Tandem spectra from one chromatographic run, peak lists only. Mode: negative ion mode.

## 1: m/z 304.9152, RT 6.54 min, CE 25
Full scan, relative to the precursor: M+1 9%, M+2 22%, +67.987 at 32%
146.961 (161), 174.956 (999), 276.921 (15), 304.914 (37)

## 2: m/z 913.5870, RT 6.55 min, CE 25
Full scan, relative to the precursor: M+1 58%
97.933 (36), 112.985 (59), 155.043 (36), 214.865 (77), 257.155 (173), 302.767 (37), 485.187 (42), 605.385 (56), 913.587 (999)

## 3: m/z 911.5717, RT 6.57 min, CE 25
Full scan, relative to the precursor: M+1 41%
214.036 (928), 421.992 (256), 485.316 (260), 653.413 (377), 868.359 (282), 911.570 (999)

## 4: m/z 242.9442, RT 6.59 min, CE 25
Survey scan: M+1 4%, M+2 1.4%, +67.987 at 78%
146.961 (255), 148.956 (14), 174.956 (999)

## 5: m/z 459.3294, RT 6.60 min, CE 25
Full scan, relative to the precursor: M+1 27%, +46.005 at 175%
102.956 (53), 112.985 (41), 114.925 (35), 217.167 (55), 254.924 (48), 277.172 (46), 382.946 (35), 418.653 (40), 459.329 (999)

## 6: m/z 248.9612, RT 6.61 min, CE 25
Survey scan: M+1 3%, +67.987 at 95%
112.985 (999), 180.912 (106), 180.924 (38), 180.973 (31)

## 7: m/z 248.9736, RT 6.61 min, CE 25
112.985 (999), 180.912 (100), 180.924 (34), 180.973 (26), 198.922 (10), 248.974 (819)

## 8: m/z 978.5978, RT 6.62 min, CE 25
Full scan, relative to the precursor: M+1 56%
76.500 (567), 87.178 (505), 112.985 (872), 122.818 (582), 215.908 (999), 295.056 (560), 497.612 (647)

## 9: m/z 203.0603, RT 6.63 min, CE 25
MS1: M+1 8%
77.030 (13), 114.938 (73), 115.920 (24), 118.965 (85), 146.961 (15), 156.999 (64), 158.998 (53), 160.892 (24), 161.013 (999), 175.064 (19), 184.875 (15), 184.950 (26), 191.838 (14), 201.045 (26), 203.060 (222)

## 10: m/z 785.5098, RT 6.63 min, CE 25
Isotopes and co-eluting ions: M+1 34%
112.985 (999), 148.902 (165), 180.122 (157), 214.832 (344), 253.219 (288)

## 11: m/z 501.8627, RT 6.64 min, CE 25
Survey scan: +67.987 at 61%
82.243 (246), 93.840 (193), 142.933 (184), 174.956 (999), 232.837 (194)

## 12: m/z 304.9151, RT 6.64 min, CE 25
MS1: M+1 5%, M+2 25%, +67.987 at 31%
146.961 (164), 174.956 (999), 248.925 (11), 276.921 (14), 304.916 (31)

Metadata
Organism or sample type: Homo sapiens
Instrument: ABI Sciex 6600 TripleTOF
Genotype: circLARP2 knockout
Strain: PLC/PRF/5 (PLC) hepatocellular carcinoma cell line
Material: Cultured cells
This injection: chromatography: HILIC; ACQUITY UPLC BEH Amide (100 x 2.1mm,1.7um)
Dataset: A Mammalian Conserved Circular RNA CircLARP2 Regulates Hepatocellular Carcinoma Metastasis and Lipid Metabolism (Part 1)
